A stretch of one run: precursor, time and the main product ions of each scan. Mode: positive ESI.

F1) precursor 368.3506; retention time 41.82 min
strong (>30%): 305.371 324.253 341.035
medium (5-30%): 111.077 200.012 207.246 282.769 292.359 308.277 312.306 327.251 333.371 353.289
weak (<5%): 139.185 313.129

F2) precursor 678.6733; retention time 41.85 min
strong (>30%): 184.073
medium (5-30%): 133.086 165.090 247.205 291.232
weak (<5%): 323.257

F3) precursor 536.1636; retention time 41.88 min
strong (>30%): 149.044 281.050 299.061 415.035
medium (5-30%): 167.055 221.083 223.063 239.094 341.017 344.975 359.027
weak (<5%): 326.965

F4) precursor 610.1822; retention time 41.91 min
strong (>30%): 355.069
medium (5-30%): 149.044 167.055 221.083 239.094 281.050 285.009 299.061 400.983 415.035 418.994
weak (<5%): 344.975

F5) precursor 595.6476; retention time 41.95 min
strong (>30%): 539.253
medium (5-30%): 105.068 108.044 123.041 131.149 134.987 152.109 184.073 213.053 223.993 262.087 317.301 409.106 457.891 483.190 483.266 540.259 560.960

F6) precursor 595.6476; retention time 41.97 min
strong (>30%): 539.328 577.456
medium (5-30%): 283.208 445.490 446.853 502.134 511.457 519.489 521.478 532.654 535.704 536.493 537.501 540.367 549.654 550.566 563.432 578.460

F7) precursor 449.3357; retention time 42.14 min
strong (>30%): 431.448
medium (5-30%): 165.065 183.142 323.339 351.157 389.449 391.314 413.493 419.501 432.439
weak (<5%): 361.345 375.439 405.402

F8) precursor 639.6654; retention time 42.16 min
strong (>30%): 327.399 579.569 583.462 621.568 622.600
medium (5-30%): 312.383 354.959 453.483 483.427 521.217 527.496 537.592 540.730 549.477 551.423 565.419 581.587 607.664

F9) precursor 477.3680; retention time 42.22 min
strong (>30%): 459.482
medium (5-30%): 151.145 403.321 417.292 419.398 421.253 441.445 445.499 460.416
weak (<5%): 329.365 431.505 433.434

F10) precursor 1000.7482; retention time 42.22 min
strong (>30%): 227.200 255.231

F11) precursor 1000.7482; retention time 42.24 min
strong (>30%): 227.171 255.206
medium (5-30%): 299.353 359.263 387.342 915.729 983.946

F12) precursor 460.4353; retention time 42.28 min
strong (>30%): 131.038 442.454 443.368
medium (5-30%): 113.040 359.415 369.321 383.294 387.388 402.334 404.337 425.387
weak (<5%): 169.217 329.286 341.388 375.304 376.393 400.350 444.393

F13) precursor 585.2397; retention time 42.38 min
strong (>30%): 568.157
medium (5-30%): 211.154 340.036 566.795

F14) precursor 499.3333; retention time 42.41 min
strong (>30%): 443.269
medium (5-30%): 387.207 499.332

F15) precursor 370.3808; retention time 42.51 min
strong (>30%): 352.356
medium (5-30%): 342.372
weak (<5%): 325.328

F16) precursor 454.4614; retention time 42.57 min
strong (>30%): 436.427 437.377
medium (5-30%): 268.308 366.309 382.464 395.409 396.440 398.333 399.186 408.439 412.331 419.365 422.398

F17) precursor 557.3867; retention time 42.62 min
strong (>30%): 501.349 539.405 540.509
medium (5-30%): 123.038 346.352 371.345 445.377 472.341 475.372 481.276 497.414 498.546 499.460 500.442 513.584 521.625 522.658 548.885

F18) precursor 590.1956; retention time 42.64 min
strong (>30%): 572.552 573.499
medium (5-30%): 447.481 449.514 529.800 530.584 531.609 532.571 544.632 571.622
weak (<5%): 505.451 554.856

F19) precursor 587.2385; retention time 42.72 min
strong (>30%): 570.095
medium (5-30%): 211.255 342.079 568.655

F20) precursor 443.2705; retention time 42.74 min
strong (>30%): 387.257
medium (5-30%): 358.322 425.383

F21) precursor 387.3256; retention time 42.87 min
strong (>30%): 201.104
medium (5-30%): 173.165 217.272 219.126 243.166 331.169 352.361 369.357 370.359

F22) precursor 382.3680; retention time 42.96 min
strong (>30%): 323.370 364.370
medium (5-30%): 322.385 324.299 350.407 355.144 365.445

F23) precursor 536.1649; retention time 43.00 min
strong (>30%): 149.044 281.050 299.061 415.035
medium (5-30%): 167.055 221.083 223.063 239.094 326.965 341.017 344.975 359.027

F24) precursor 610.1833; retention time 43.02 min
strong (>30%): 355.069
medium (5-30%): 149.044 221.083 239.094 281.050 285.009 299.061 400.984 415.035 418.994
weak (<5%): 167.055 344.976

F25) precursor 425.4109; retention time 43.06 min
strong (>30%): 407.407 408.414
medium (5-30%): 323.297 337.228 351.312 353.413 365.314 366.301 367.254 369.410 383.449 389.385 393.283
weak (<5%): 221.154 379.366

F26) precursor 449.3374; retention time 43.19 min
strong (>30%): 431.403
medium (5-30%): 389.331 391.403 393.363 403.452 413.427 421.305 432.337 433.138
weak (<5%): 151.090 375.326 417.492

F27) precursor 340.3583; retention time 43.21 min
strong (>30%): 284.345 305.358 322.320 323.353
medium (5-30%): 281.254 297.369 298.311 304.310
weak (<5%): 285.259 290.329 312.388

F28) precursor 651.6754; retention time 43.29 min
strong (>30%): 184.073 326.341 539.253 595.315
medium (5-30%): 95.085 96.106 129.148 149.859 185.078 246.919 307.832 330.062 398.979 409.899 421.081 533.593 565.267

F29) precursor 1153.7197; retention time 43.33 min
strong (>30%): 264.244 521.667 667.497 845.879 846.854 889.513 1093.875 1096.734 1109.652 1124.074 1124.895 1135.880 1136.834
medium (5-30%): 583.539 721.797 869.629 877.679 1122.873

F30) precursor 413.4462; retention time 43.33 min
strong (>30%): 301.140
medium (5-30%): 95.085 101.059 109.101 111.044 129.054 171.005 189.015 245.153 310.306 395.336 395.403
weak (<5%): 111.117 298.346

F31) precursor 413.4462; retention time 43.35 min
strong (>30%): 301.220 395.358
medium (5-30%): 245.252 269.227 273.257 287.343 297.354 313.379 315.393 325.313 339.344 353.432 355.238 356.273 357.355 371.325 381.355 396.340

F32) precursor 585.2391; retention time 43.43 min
strong (>30%): 568.140
medium (5-30%): 211.130 247.008 340.117 552.531 566.799
weak (<5%): 248.052 472.490

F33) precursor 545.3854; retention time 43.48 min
strong (>30%): 471.230 489.389 527.500
medium (5-30%): 220.154 377.373 415.349 433.385 485.501 487.432 488.769 499.402 500.420 501.586 525.843 526.575 528.458 536.384
weak (<5%): 429.317

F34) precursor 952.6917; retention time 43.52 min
strong (>30%): 227.183 255.232
medium (5-30%): 935.806
weak (<5%): 487.441 934.672

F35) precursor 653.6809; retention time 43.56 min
strong (>30%): 255.231 621.508
medium (5-30%): 133.086 227.200 256.234 283.263 326.342 327.342
weak (<5%): 94.114 95.085 106.887 109.101

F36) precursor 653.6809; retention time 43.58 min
strong (>30%): 326.359 327.312 328.332
medium (5-30%): 621.601
weak (<5%): 635.627

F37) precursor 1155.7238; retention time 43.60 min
strong (>30%): 579.330 593.416 775.560 785.889 789.928 797.463 848.184 901.770 917.844 927.946 951.863 999.478 1011.744 1068.713 1070.986 1099.952 1111.577 1138.165

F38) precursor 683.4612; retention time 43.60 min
strong (>30%): 264.268 265.271 500.442
medium (5-30%): 146.981 252.268 282.278 624.434
weak (<5%): 253.271

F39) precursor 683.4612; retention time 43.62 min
strong (>30%): 264.235 502.538 503.558 624.505 666.373
medium (5-30%): 265.234 429.154 504.561 520.568 521.634 552.784 625.503 665.700
weak (<5%): 623.487

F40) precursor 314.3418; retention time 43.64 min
strong (>30%): 296.396
medium (5-30%): 297.262

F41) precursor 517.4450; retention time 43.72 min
strong (>30%): 405.362
medium (5-30%): 363.357 502.461
weak (<5%): 445.471

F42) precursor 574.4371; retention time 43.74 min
strong (>30%): 487.413 556.527
medium (5-30%): 263.267 317.347 337.298 461.418 462.439 500.527 513.686 514.494 516.514 518.594 530.454 537.682 539.487 542.614 555.566 557.420

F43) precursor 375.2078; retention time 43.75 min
strong (>30%): 263.083 319.145 375.207

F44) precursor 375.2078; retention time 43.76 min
strong (>30%): 319.164
medium (5-30%): 357.343

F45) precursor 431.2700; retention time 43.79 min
strong (>30%): 375.230
medium (5-30%): 314.347 318.930 320.910 413.276

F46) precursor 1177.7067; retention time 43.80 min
strong (>30%): 885.607 886.610
medium (5-30%): 884.604 1133.714 1177.704

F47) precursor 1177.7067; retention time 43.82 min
strong (>30%): 885.774 886.748
medium (5-30%): 884.699 1159.856

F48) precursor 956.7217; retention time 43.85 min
strong (>30%): 227.177 255.171
medium (5-30%): 283.291 299.230 359.316 387.327 939.846
weak (<5%): 256.057

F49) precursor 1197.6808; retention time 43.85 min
strong (>30%): 336.065 884.602
medium (5-30%): 1179.669 1197.680
weak (<5%): 132.987

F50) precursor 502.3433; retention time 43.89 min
strong (>30%): 390.218
medium (5-30%): 264.268 334.155 363.322 446.280

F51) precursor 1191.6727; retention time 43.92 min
strong (>30%): 261.027 279.038 542.297 884.603 900.578
medium (5-30%): 170.996 321.048 380.246 1147.690 1191.673

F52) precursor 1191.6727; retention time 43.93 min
strong (>30%): 884.733 900.706
medium (5-30%): 542.346 1173.805
weak (<5%): 780.689

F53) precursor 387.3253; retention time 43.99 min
strong (>30%): 201.080
medium (5-30%): 173.080 217.127 219.108 243.126 369.343 370.343
weak (<5%): 368.352

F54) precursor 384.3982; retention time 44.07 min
strong (>30%): 310.309 323.330 366.372

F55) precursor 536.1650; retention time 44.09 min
strong (>30%): 149.044 281.050 299.061 415.035
medium (5-30%): 167.055 221.083 223.063 239.094 341.017 344.975 359.028
weak (<5%): 104.107 326.965

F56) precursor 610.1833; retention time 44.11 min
strong (>30%): 355.069
medium (5-30%): 149.044 221.083 239.094 281.050 285.009 299.061 400.983 415.035 418.994
weak (<5%): 167.055 344.975

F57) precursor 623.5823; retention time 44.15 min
strong (>30%): 286.251 337.313 547.681
medium (5-30%): 565.669 567.462 605.561 606.705
weak (<5%): 269.267 387.425 511.415

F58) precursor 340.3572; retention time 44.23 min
strong (>30%): 268.240
medium (5-30%): 122.999 284.334 296.341 322.285 323.268
weak (<5%): 111.121 137.087 152.103 211.220 280.132 298.264

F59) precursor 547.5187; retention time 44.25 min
strong (>30%): 210.154 227.227 530.593
medium (5-30%): 210.758 529.597
weak (<5%): 512.570

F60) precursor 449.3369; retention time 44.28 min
strong (>30%): 431.472
medium (5-30%): 391.467 393.344 413.504 432.422 433.254
weak (<5%): 179.209

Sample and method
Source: Homo sapiens
Acquired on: LTQ Orbitrap Velos
Treatment: icMERS-CoV infection
Method: lipidomics LC-MS/MS, HSST3 column, positive mode
Time: 24 h
Material: primary lung fibroblasts
Dataset: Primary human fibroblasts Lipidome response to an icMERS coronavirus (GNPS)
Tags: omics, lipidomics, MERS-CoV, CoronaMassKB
